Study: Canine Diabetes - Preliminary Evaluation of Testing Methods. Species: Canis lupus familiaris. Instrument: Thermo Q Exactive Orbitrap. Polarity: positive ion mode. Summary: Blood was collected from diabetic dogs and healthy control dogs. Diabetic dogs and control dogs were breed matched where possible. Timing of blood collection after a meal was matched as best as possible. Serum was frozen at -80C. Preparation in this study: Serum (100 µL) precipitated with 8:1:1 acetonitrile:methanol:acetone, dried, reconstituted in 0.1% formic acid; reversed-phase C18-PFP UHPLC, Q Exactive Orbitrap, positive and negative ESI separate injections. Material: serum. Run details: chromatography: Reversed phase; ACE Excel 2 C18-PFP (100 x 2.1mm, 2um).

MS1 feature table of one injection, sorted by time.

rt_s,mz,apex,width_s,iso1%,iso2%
137,200.0001,1.9e5,4,-,-
138,149.0183,6.4e5,4,5,-
138,92.5175,2.0e5,4,-,-
138,191.0397,1.8e5,4,15,-
138,143.0012,1.7e5,4,-,-
138,253.0656,1.5e5,3,-,-
138,204.9790,1.2e6,4,6,3
138,87.0441,1.1e6,4,5,-
138,101.5229,1.1e6,4,-,-
138,105.0546,8.4e5,3,5,-
138,124.0279,5.8e5,3,-,-
138,133.5349,4.5e5,3,-,-
138,293.0537,4.0e5,3,9,-
138,247.0483,3.7e5,3,-,-
138,145.0428,3.3e5,3,-,-
138,167.0291,3.0e5,4,-,-
138,230.0330,2.5e5,5,-,-
138,111.0299,2.3e5,4,-,-
138,190.0450,1.9e5,4,-,-
138,153.5464,1.9e5,3,-,-
138,119.5335,1.8e5,4,-,-
138,113.5326,1.7e5,5,-,-
138,184.9922,1.7e5,4,-,-
138,207.0171,1.2e6,4,6,-
138,142.0385,8.2e5,3,-,-
138,184.0278,3.0e5,4,-,-
138,233.0594,2.5e5,3,10,-
138,193.0284,2.4e5,5,-,-
138,202.0383,2.3e5,4,-,-
138,161.0118,2.1e5,4,-,-
138,265.0590,1.8e5,3,-,-
138,179.0223,1.7e5,4,-,-
138,246.0054,1.5e5,4,-,-
138,122.5379,4.3e5,4,-,-
138,166.0172,1.7e5,5,-,-
140,169.0580,4.5e5,3,7,-
140,129.0657,1.0e6,4,-,-
141,121.0719,1.6e5,15,-,-
142,79.5195,1.6e5,14,-,-
146,83.0216,2.8e5,13,-,-
146,168.1015,1.1e6,3,9,-
146,203.1386,4.2e5,3,-,-
147,106.9919,2.5e5,201,-,-
148,96.1591,7.4e5,2,-,-
148,140.1516,2.0e5,3,-,-
148,191.0548,1.7e5,4,-,-
149,70.0126,1.0e6,11,-,-
149,73.0282,1.9e5,4,-,-
149,75.0311,3.4e5,3,-,-
149,83.0603,8.8e5,9,-,-
149,216.0537,7.5e5,4,-,-
149,137.1183,6.8e5,4,-,-
149,160.1029,3.1e5,3,-,-
149,232.0265,2.9e5,4,-,-
149,127.0388,2.5e5,212,-,-
149,432.2369,1.8e5,1,-,-
150,263.1957,2.9e5,3,-,-
150,347.1476,2.1e5,2,-,-
150,125.0597,1.7e5,139,-,-
150,81.5206,8.3e5,12,-,-
150,176.0657,3.5e5,5,-,-
150,234.0644,1.7e5,4,-,-
150,188.0540,7.9e5,4,-,-
151,79.5195,1.9e5,2,-,-
151,139.9631,3.8e5,302,-,-
151,110.0086,2.0e5,201,-,-
152,132.2632,4.0e5,3,-,-
152,126.9896,1.7e5,235,-,-
153,129.0908,1.8e5,196,-,-
154,79.5195,1.7e5,205,-,-
154,139.9820,8.4e5,310,-,-
156,111.0916,3.6e5,4,7,-
158,110.0600,5.7e5,6,-,-
158,190.0164,2.4e5,6,-,-
158,173.0782,2.3e5,9,-,-
161,203.0075,2.2e5,4,-,-
161,226.0833,2.2e5,4,8,-
165,113.0345,6.3e5,4,4,-
165,245.0762,2.4e5,4,11,-
166,171.5338,1.7e5,4,14,-
167,100.0392,2.2e5,193,-,-
168,160.1329,1.3e6,5,9,-
169,142.0497,2.5e5,5,-,-
169,169.0604,8.0e5,5,-,-
170,142.5311,1.9e5,5,-,-
170,186.0869,1.7e5,5,-,-
170,161.0318,2.1e5,4,-,-
170,280.0897,2.1e5,4,12,-
170,121.0395,9.2e5,4,7,-
171,146.1173,2.1e5,5,-,-
172,202.1069,4.4e5,5,11,-
175,116.1069,7.2e5,6,6,-
175,114.0549,4.3e5,7,8,-
176,294.1539,1.9e5,5,-,-
177,129.0656,3.0e5,5,-,-
179,188.1277,3.0e5,6,-,-
180,194.0841,6.3e5,4,12,5
180,151.0391,4.8e5,4,10,-
181,161.9689,1.8e5,197,-,-
187,157.9736,2.3e5,203,-,-
